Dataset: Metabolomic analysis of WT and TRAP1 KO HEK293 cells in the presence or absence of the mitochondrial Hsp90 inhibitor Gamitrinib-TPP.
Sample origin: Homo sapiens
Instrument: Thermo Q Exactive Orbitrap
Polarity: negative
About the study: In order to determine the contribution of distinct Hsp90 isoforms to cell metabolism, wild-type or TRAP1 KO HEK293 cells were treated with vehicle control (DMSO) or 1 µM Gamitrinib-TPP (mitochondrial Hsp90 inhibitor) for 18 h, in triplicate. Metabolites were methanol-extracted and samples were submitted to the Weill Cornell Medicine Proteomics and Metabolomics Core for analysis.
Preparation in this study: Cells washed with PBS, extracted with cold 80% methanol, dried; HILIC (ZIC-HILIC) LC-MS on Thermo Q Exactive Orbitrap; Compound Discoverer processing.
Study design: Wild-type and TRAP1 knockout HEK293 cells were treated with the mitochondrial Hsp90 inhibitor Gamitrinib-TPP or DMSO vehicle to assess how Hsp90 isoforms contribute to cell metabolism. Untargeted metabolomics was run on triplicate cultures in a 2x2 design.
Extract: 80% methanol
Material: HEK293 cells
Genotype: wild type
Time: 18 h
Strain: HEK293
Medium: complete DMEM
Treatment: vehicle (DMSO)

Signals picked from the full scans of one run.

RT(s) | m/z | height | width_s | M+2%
790 | 242.991 | 4.7e5 | 14 | -
796 | 308.099 | 8.8e5 | 14 | -
796 | 97.041 | 6.7e5 | 10 | -
796 | 406.076 | 5.1e5 | 13 | -
799 | 141.017 | 4.3e6 | 39 | -
802 | 230.991 | 6.8e5 | 17 | -
803 | 133.014 | 5.2e7 | 14 | 1
803 | 97.041 | 5.4e5 | 7 | -
803 | 143.108 | 5.3e5 | 341 | -
805 | 115.004 | 2.6e6 | 21 | 1
805 | 168.991 | 8.5e5 | 19 | -
808 | 96.970 | 1.2e7 | 8 | -
812 | 141.017 | 4.2e6 | 11 | -
813 | 114.020 | 6.7e5 | 111 | -
814 | 565.050 | 7.1e6 | 14 | 5
814 | 89.024 | 3.6e6 | 14 | -
814 | 78.959 | 1.2e6 | 25 | -
814 | 252.491 | 5.5e5 | 16 | -
816 | 505.989 | 1.4e7 | 16 | 3
816 | 263.475 | 4.3e6 | 16 | -
816 | 426.023 | 2.4e6 | 16 | 3
816 | 293.486 | 2.3e6 | 16 | -
816 | 587.982 | 1.4e6 | 18 | 16
816 | 259.023 | 1.1e6 | 16 | -
816 | 217.003 | 7.0e5 | 20 | -
816 | 97.041 | 6.4e5 | 333 | -
816 | 264.474 | 5.5e5 | 16 | -
819 | 527.971 | 4.7e5 | 20 | -
822 | 254.914 | 3.8e6 | 35 | -
822 | 236.903 | 5.1e5 | 33 | -
823 | 141.017 | 4.2e6 | 12 | -
823 | 314.880 | 2.0e6 | 30 | -
824 | 89.024 | 3.5e6 | 13 | -
824 | 402.995 | 3.1e6 | 15 | 3
832 | 175.036 | 5.9e6 | 14 | 4
832 | 141.017 | 4.4e6 | 12 | -
832 | 132.030 | 2.3e6 | 16 | -
832 | 135.945 | 9.2e5 | 28 | 38
835 | 89.025 | 3.6e6 | 37 | -
836 | 152.986 | 6.1e5 | 21 | -
839 | 174.947 | 5.5e6 | 56 | -
840 | 252.924 | 2.8e6 | 51 | -
840 | 234.914 | 1.4e6 | 51 | -
840 | 330.902 | 1.0e6 | 51 | -
840 | 312.891 | 9.2e5 | 50 | -
841 | 246.062 | 1.1e6 | 21 | -
841 | 272.000 | 9.5e5 | 17 | 5
847 | 611.150 | 2.6e6 | 13 | 10
847 | 305.069 | 2.0e6 | 13 | -
849 | 262.963 | 1.4e6 | 21 | -
851 | 184.986 | 1.1e7 | 18 | 1
852 | 226.942 | 1.1e6 | 16 | 4
852 | 340.941 | 6.5e5 | 20 | 4
856 | 141.017 | 4.7e6 | 16 | -
857 | 195.008 | 7.7e5 | 14 | 5
858 | 489.077 | 7.4e5 | 12 | -
862 | 303.084 | 1.2e7 | 14 | 2
862 | 401.061 | 2.5e6 | 13 | 3
862 | 275.089 | 5.6e5 | 13 | -
864 | 285.073 | 2.1e6 | 13 | 2
865 | 141.017 | 4.7e6 | 29 | -
868 | 89.024 | 3.6e6 | 16 | -
870 | 96.970 | 4.5e6 | 16 | -
870 | 261.073 | 4.3e6 | 12 | 2
870 | 168.981 | 1.1e6 | 16 | -
873 | 247.057 | 1.3e6 | 13 | -
877 | 88.988 | 1.4e6 | 22 | -
877 | 348.903 | 7.1e5 | 26 | -
878 | 244.953 | 1.4e6 | 21 | 4
879 | 166.975 | 3.6e6 | 18 | -
879 | 174.938 | 2.6e6 | 8 | -
882 | 78.959 | 8.6e5 | 16 | -
882 | 216.910 | 5.1e5 | 13 | -
883 | 264.943 | 3.0e6 | 13 | 5
883 | 194.937 | 1.1e6 | 20 | -
885 | 194.928 | 7.8e6 | 12 | -
885 | 174.937 | 3.4e6 | 5 | -
885 | 196.923 | 6.9e5 | 12 | -
886 | 96.960 | 1.0e7 | 18 | -
886 | 98.956 | 4.8e5 | 20 | -
887 | 270.926 | 2.0e6 | 25 | -
887 | 252.915 | 1.1e6 | 21 | -
889 | 138.971 | 7.7e5 | 21 | -
890 | 141.017 | 4.5e6 | 5 | -
890 | 482.962 | 3.4e6 | 18 | 4
890 | 402.995 | 9.7e5 | 17 | 3
890 | 251.962 | 9.3e5 | 18 | -
890 | 281.972 | 7.8e5 | 18 | -
896 | 96.970 | 3.6e6 | 28 | -
896 | 254.914 | 7.8e5 | 17 | -
898 | 135.945 | 5.2e5 | 16 | 39
899 | 141.017 | 4.6e6 | 9 | -
899 | 174.947 | 4.1e6 | 83 | -
904 | 89.025 | 3.6e6 | 28 | -
906 | 481.978 | 1.0e6 | 20 | 4
906 | 281.480 | 7.0e5 | 18 | -
910 | 111.009 | 1.4e6 | 26 | -
910 | 294.994 | 7.2e5 | 33 | 3
910 | 193.024 | 6.9e5 | 25 | -
913 | 101.024 | 8.4e5 | 228 | -
